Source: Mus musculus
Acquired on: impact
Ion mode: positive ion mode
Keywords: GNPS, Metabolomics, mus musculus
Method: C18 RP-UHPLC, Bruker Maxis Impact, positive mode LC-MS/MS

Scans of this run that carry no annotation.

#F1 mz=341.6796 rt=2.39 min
m/z 86.0964;21, 87.0994;5, 110.0707;100, 111.0738;4, 138.0656;4, 155.0932;4, 166.0614;5, 176.0819;5, 207.0874;10, 221.1014;7, 249.0969;4, 252.1126;6, 253.0922;11, 261.0945;4, 267.1088;10, 270.1244;5, 306.1155;9, 324.1291;10.

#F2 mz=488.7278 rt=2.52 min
m/z 120.0802;100, 121.0835;8, 129.0645;7, 158.0920;6, 173.0552;5, 175.1176;10, 177.1025;12, 191.1175;4, 205.0963;5, 255.1439;32, 256.1476;4, 272.1692;8, 276.1339;6, 288.0823;8, 343.2083;23, 359.1199;5, 458.2339;11, 459.2380;4.

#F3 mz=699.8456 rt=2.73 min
m/z 86.0958;4, 129.1024;25, 161.0920;4, 189.0891;3, 229.1540;100, 230.1131;13, 230.1583;10, 259.0927;11, 357.2491;6, 367.1402;3, 372.1787;5, 389.1715;3, 409.1462;3, 471.2407;6, 612.2681;4, 634.2966;4, 640.2646;5, 699.8419;40.

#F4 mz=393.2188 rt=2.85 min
m/z 70.0651;49, 72.0810;35, 84.0797;44, 86.0959;51, 110.0700;65, 120.0805;55, 129.1017;62, 130.0846;70, 136.0759;92, 147.1123;55, 185.0901;47, 185.1649;31, 187.1043;53, 201.1232;43, 213.0872;100, 215.1296;31, 260.1946;68, 330.1280;34.

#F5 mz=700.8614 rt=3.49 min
m/z 70.0655;7, 136.0732;13, 157.0986;4, 183.1482;17, 197.1278;10, 211.1431;10, 229.1540;100, 230.1546;11, 249.1591;18, 277.1528;8, 279.1335;6, 282.1801;9, 316.1849;8, 328.1671;12, 341.1681;5, 397.2277;4, 405.1918;4, 427.2387;8.

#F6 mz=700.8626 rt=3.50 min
m/z 86.0970;6, 136.0739;22, 157.0960;5, 183.1475;20, 197.1265;5, 229.1538;100, 230.1564;13, 249.1599;12, 277.1203;5, 277.1539;11, 282.1802;13, 316.1880;7, 328.1690;8, 341.1699;6, 374.2089;6, 396.2191;7, 471.2056;5, 567.2817;6.

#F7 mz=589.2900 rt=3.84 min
m/z 70.0703;4, 86.0975;7, 120.0812;7, 185.0937;6, 187.1073;8, 203.1017;100, 204.1074;7, 215.1414;4, 216.0995;12, 254.1125;11, 272.1256;5, 335.2382;9, 357.2150;6, 377.1476;6, 385.2070;5, 460.2510;5, 478.1924;9, 478.2636;6.

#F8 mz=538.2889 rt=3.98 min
m/z 120.0826;7, 148.0034;100, 173.1328;7, 229.1543;9, 359.2394;7, 377.2487;6, 395.2548;7, 413.2657;9, 484.2485;23, 485.2496;13, 502.2617;56, 503.2679;13, 518.2233;6, 519.2237;6, 520.2700;17, 521.2823;6, 536.2697;8, 538.2968;39.

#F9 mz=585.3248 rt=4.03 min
m/z 86.0943;7, 120.0832;8, 132.1013;18, 155.0814;8, 201.1230;9, 219.1322;11, 228.1324;28, 258.1600;9, 284.1224;19, 285.1281;9, 369.2119;9, 379.2015;6, 397.2040;10, 398.2144;8, 558.0161;15, 582.3208;100, 582.8229;60, 583.3253;32.

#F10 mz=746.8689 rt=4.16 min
m/z 86.0975;15, 141.1041;4, 187.1069;4, 203.1022;100, 204.1025;12, 205.1066;4, 236.1010;9, 316.1800;6, 478.2014;5, 524.2391;6, 580.7789;5, 622.0318;6, 722.3174;6, 723.3038;4.

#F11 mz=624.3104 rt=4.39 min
m/z 477.9891;4, 540.0059;11, 558.0173;4, 622.0291;100.

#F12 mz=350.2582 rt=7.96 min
m/z 93.0232;6, 95.0854;5, 112.0280;20, 112.9923;6, 131.0013;34, 149.0134;35, 167.0227;16, 223.0467;25, 231.1395;11, 295.1971;21, 313.2055;80, 314.2081;10, 331.2161;100, 332.2174;23.

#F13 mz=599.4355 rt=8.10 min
m/z 319.1946;28, 320.1975;5, 337.2052;100, 338.2082;20, 355.2147;14.

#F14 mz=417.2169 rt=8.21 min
m/z 98.9761;7, 175.1104;5, 325.2155;100, 326.2225;26, 327.2187;4.
